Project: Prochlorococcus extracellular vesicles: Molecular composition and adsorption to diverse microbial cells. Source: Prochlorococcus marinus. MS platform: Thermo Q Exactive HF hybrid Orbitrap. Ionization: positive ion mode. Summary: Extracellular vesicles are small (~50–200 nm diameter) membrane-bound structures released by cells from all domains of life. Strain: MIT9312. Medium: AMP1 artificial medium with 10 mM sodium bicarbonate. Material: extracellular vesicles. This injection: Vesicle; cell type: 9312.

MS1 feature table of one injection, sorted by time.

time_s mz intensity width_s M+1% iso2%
1067 85.040 1.6e5 102 - -
1067 155.129 1.6e5 5 - -
1067 105.066 1.5e5 53 - -
1067 148.087 1.5e5 753 - -
1067 266.223 1.5e5 8 - -
1067 196.108 1.5e5 4 - -
1067 207.124 1.3e5 5 - -
1067 172.072 1.3e5 4 - -
1067 226.180 1.2e5 15 - -
1067 180.113 1.2e5 5 - -
1067 169.072 1.2e5 5 - -
1067 241.952 1.1e5 153 - -
1067 195.088 1.1e5 6 - -
1067 173.082 1.0e5 29 - -
1067 229.191 1.0e5 159 - -
1067 194.104 1.0e5 8 - -
1067 177.114 9.9e4 99 - -
1067 155.118 9.8e4 4 - -
1067 242.223 9.1e4 9 - -
1067 178.098 9.1e4 419 - -
1067 133.061 8.9e4 8 - -
1067 239.150 8.8e4 6 - -
1067 143.120 8.3e4 8 - -
1067 178.109 8.2e4 6 - -
1067 147.113 8.2e4 13 - -
1067 191.093 8.1e4 53 - -
1067 205.108 7.0e4 27 - -
1067 206.104 6.3e4 7 - -
1067 162.103 6.3e4 326 - -
1067 167.082 5.8e4 6 - -
1067 180.077 5.6e4 11 - -
1068 155.982 9.6e4 176 - -
1068 244.191 7.2e4 57 - -
1068 195.032 7.2e4 318 - -
1068 163.075 5.4e4 188 - -
1068 177.077 5.2e4 119 - -
1068 133.076 4.8e4 21 - -
1068 469.925 4.2e4 12 - -
1069 452.395 1.2e5 11 - -
1069 394.353 9.1e4 9 - -
